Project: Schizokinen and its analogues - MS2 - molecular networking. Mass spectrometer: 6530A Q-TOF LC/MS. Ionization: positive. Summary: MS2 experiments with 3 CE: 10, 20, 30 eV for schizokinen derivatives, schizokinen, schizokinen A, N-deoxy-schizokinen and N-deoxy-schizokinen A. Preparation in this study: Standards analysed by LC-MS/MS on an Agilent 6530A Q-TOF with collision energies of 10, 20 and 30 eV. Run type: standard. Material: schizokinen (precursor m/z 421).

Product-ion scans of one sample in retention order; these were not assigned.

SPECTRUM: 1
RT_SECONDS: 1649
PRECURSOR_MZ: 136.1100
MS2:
pk 55.0521 15
pk 105.0680 20
pk 119.0813 3
pk 136.1115 100
END

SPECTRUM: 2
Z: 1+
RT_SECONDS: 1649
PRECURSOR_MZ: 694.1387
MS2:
pk 83.0848 51
pk 414.0235 36
pk 525.0326 4
pk 600.0919 42
pk 601.0807 11
pk 694.1469 100
END

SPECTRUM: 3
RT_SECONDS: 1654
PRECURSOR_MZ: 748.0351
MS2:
pk 55.0526 41
pk 55.0823 8
pk 155.9758 30
pk 156.9820 25
pk 159.1359 12
pk 167.9314 43
pk 207.0970 24
pk 238.9450 23
pk 245.9359 52
pk 251.9937 39
pk 297.9202 28
pk 302.9330 15
pk 563.9547 49
pk 592.0149 16
pk 616.0125 18
pk 675.9728 100
pk 693.9870 60
pk 729.4380 14
pk 748.0302 32
END

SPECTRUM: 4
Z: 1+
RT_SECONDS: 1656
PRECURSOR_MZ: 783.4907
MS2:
pk 57.0666 9
pk 121.0497 75
pk 439.1979 100
pk 485.2717 21
pk 485.3595 5
pk 495.2589 80
pk 500.5888 6
pk 551.3114 22
END

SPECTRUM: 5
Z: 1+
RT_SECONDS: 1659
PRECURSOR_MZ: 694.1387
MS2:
pk 57.0323 18
pk 161.1251 33
pk 161.1656 8
pk 506.0508 53
pk 507.0607 12
pk 524.0659 7
pk 600.1008 100
pk 601.0086 8
pk 602.1102 6
pk 694.1411 71
END

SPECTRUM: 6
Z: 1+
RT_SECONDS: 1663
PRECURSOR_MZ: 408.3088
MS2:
pk 73.0583 64
pk 81.0229 100
pk 89.0587 48
pk 94.0259 68
pk 150.0881 34
pk 156.1068 35
pk 206.1427 24
END

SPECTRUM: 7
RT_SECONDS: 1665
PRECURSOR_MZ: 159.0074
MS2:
pk 64.9789 100
pk 131.0823 55
pk 131.1398 8
END

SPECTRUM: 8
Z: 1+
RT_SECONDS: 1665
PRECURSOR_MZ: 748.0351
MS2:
pk 55.0525 57
pk 164.9592 13
pk 299.0562 29
pk 317.9380 22
pk 348.9665 28
pk 561.9743 5
pk 675.9763 31
pk 693.9755 100
END

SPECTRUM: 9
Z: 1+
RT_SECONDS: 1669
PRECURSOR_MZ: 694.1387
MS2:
pk 147.1090 16
pk 336.9655 6
pk 506.0586 100
pk 524.0374 16
pk 600.0965 45
pk 694.1359 37
END

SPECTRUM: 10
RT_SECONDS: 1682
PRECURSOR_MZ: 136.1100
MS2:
pk 94.0390 16
pk 119.0255 12
pk 119.0724 2
pk 136.1100 100
END

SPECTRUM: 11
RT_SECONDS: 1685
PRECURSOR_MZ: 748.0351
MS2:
pk 92.0280 4
pk 101.9102 17
pk 188.1934 10
pk 238.9359 12
pk 325.9969 5
pk 357.2773 11
pk 367.9924 16
pk 391.9402 7
pk 451.9407 10
pk 573.9982 6
pk 581.9738 13
pk 582.9839 14
pk 655.9330 14
pk 669.0872 10
pk 675.9727 11
pk 693.9926 100
pk 694.9694 6
pk 748.0432 38
END

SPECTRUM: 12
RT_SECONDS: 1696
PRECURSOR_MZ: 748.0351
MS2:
pk 359.9283 51
pk 409.9366 28
pk 561.9466 16
pk 562.0322 11
pk 693.9799 60
pk 694.9893 21
pk 724.6705 100
pk 748.0389 22
END

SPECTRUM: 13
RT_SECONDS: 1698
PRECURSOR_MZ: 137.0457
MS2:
pk 93.0697 4
pk 94.0378 29
pk 95.0700 13
pk 137.0490 100
END

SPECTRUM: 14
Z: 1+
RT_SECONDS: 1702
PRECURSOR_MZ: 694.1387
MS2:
pk 121.0476 20
pk 183.9686 52
pk 506.0651 71
pk 600.1071 82
pk 601.0887 8
pk 601.1653 4
pk 694.1310 100
END

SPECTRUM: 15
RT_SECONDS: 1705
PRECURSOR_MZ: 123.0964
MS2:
pk 96.0446 10
pk 123.0932 100
END

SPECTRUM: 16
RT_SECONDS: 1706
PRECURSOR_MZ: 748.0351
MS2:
pk 93.0294 4
pk 137.9758 9
pk 222.9537 24
pk 449.9469 15
pk 521.9525 15
pk 543.9585 18
pk 561.9648 17
pk 635.9465 11
pk 676.0084 71
pk 693.9807 100
pk 694.9699 15
pk 699.3758 9
END

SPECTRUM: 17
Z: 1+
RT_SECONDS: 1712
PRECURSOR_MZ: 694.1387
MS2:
pk 171.9969 8
pk 506.0491 16
pk 600.0938 100
pk 694.1293 22
END

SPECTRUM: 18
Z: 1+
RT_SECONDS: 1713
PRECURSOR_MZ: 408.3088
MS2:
pk 81.0174 94
pk 89.0591 22
pk 131.9706 14
pk 151.0961 6
pk 250.1812 100
pk 266.1662 16
END

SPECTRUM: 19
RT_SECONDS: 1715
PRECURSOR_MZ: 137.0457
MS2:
pk 66.9999 100
END

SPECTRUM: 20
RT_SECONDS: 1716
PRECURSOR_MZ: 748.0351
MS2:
pk 184.9525 7
pk 348.0222 6
pk 439.9980 14
pk 449.9429 8
pk 543.9429 5
pk 591.9949 7
pk 675.9717 26
pk 693.9946 100
pk 748.0297 50
END

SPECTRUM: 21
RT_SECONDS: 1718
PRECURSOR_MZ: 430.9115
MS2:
pk 55.0437 100
pk 64.9732 22
pk 125.1021 48
pk 158.9681 59
pk 273.2077 6
END

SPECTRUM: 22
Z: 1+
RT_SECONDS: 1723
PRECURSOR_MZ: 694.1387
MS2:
pk 364.2961 15
pk 411.9960 15
pk 413.0201 17
pk 414.0399 23
pk 506.0587 87
pk 524.0465 11
pk 600.0998 100
pk 607.3843 6
pk 694.1296 84
END

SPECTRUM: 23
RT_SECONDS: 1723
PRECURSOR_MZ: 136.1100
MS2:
pk 79.0538 27
pk 136.1106 100
END

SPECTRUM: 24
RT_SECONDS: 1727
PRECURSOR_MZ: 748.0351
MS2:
pk 216.9427 29
pk 227.9208 13
pk 239.1637 19
pk 277.9122 9
pk 307.9613 45
pk 543.9435 35
pk 564.9440 8
pk 583.9828 11
pk 616.0307 7
pk 675.9737 75
pk 676.0825 46
pk 693.9948 100
pk 694.9862 18
pk 748.0338 48
END

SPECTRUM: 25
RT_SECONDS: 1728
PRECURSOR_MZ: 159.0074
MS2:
pk 64.9721 100
END

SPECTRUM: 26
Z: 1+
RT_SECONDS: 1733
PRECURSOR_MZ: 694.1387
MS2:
pk 200.0533 4
pk 506.0487 67
pk 506.1111 36
pk 600.1115 100
pk 600.2736 5
END

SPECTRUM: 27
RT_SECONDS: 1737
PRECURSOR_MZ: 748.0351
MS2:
pk 349.9381 25
pk 429.9494 100
pk 442.2974 12
pk 523.9688 32
pk 563.3085 6
pk 564.9441 5
pk 675.9785 61
pk 693.9913 80
END

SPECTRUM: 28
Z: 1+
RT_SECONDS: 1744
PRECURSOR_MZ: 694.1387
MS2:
pk 214.0347 14
pk 320.9640 6
pk 413.0778 6
pk 506.0570 55
pk 507.2732 5
pk 600.0931 100
pk 601.6473 11
pk 694.1331 88
END

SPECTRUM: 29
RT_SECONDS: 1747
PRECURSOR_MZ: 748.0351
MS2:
pk 92.0233 6
pk 523.9628 21
pk 543.9642 23
pk 561.9596 18
pk 564.9698 9
pk 581.9669 9
pk 635.9750 21
pk 655.9739 13
pk 675.9905 56
pk 677.0510 33
pk 693.9896 100
pk 695.6193 10
pk 748.0311 89
END

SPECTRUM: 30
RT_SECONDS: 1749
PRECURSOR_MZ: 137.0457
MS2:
pk 92.9029 3
pk 93.0692 19
pk 93.1251 2
pk 96.0807 20
pk 137.0457 100
END

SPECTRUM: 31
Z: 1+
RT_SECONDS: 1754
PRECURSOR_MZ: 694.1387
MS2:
pk 160.1307 28
pk 506.0543 77
pk 506.3587 11
pk 524.0784 5
pk 548.2814 11
pk 600.0876 34
pk 694.1316 100
END

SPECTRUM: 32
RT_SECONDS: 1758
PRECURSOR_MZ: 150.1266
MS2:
pk 93.0536 13
pk 114.0901 20
pk 135.1010 9
pk 150.1286 100
END

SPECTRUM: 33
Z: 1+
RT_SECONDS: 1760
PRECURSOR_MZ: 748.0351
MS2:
pk 80.9432 7
pk 238.9583 9
pk 561.9592 27
pk 563.9524 12
pk 635.9620 8
pk 655.9526 15
pk 675.9725 37
pk 693.9941 100
END

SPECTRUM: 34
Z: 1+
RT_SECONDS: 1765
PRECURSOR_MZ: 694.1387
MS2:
pk 270.2416 31
pk 391.8326 4
pk 424.1120 10
pk 488.0305 5
pk 506.0493 69
pk 600.1133 99
pk 694.1372 100
END

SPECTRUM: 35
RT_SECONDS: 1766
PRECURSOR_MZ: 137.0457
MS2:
pk 94.0422 15
pk 96.0792 5
pk 137.0443 100
END

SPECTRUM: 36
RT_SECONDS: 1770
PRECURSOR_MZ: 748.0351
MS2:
pk 86.0876 16
pk 236.9591 59
pk 237.0645 5
pk 267.9391 89
pk 297.9412 5
pk 303.1053 6
pk 348.9707 28
pk 361.9096 37
pk 401.1400 20
pk 429.9164 18
pk 441.9850 36
pk 469.9516 5
pk 552.3182 40
pk 635.9653 8
pk 675.9805 30
pk 693.9899 100
pk 748.0359 93
END

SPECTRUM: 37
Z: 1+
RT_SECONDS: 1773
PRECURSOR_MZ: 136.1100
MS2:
pk 110.9858 1
pk 121.0863 11
pk 136.1129 100
END

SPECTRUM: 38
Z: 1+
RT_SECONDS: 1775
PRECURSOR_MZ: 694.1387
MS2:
pk 336.9613 15
pk 412.0081 56
pk 412.1283 6
pk 419.7817 32
pk 427.0700 19
pk 430.0302 61
pk 430.1426 6
pk 506.0495 22
pk 600.1008 100
pk 601.3763 8
pk 694.1454 54
END

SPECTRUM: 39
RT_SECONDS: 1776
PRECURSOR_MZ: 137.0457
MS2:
pk 68.0364 7
pk 94.0361 58
pk 137.0489 100
END

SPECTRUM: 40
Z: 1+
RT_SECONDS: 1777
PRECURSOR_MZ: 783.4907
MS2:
pk 121.0524 100
pk 259.1331 41
pk 439.2000 28
pk 551.3068 11
pk 651.3696 11
pk 669.3168 5
pk 733.4203 11
END

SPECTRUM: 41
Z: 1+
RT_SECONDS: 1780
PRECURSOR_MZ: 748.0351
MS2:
pk 297.9283 5
pk 319.9081 5
pk 337.9451 9
pk 340.9268 22
pk 452.9641 21
pk 468.2138 34
pk 544.9396 18
pk 581.9750 21
pk 592.0117 47
pk 655.9677 6
pk 675.9792 100
pk 693.9875 82
pk 695.0040 17
pk 736.3144 4
END

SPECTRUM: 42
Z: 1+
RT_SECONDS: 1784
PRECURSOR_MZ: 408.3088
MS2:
pk 57.0724 100
pk 81.0177 81
pk 108.0401 5
pk 222.8106 4
pk 250.1826 75
pk 250.2694 8
END

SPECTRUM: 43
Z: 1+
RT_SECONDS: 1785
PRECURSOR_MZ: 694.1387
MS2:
pk 263.0030 7
pk 366.0357 11
pk 505.0817 14
pk 506.0668 92
pk 506.9223 6
pk 507.0329 8
pk 600.0917 100
pk 694.1404 94
END

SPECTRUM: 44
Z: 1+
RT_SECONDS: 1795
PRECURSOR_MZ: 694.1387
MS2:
pk 298.0896 4
pk 310.2874 2
pk 367.0226 3
pk 506.0626 53
pk 507.0584 11
pk 600.0966 32
pk 601.0891 6
pk 694.1376 100
END

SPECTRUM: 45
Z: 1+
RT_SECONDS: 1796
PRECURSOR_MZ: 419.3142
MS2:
pk 71.0806 16
pk 85.0990 28
pk 149.0208 100
pk 149.4197 5
END
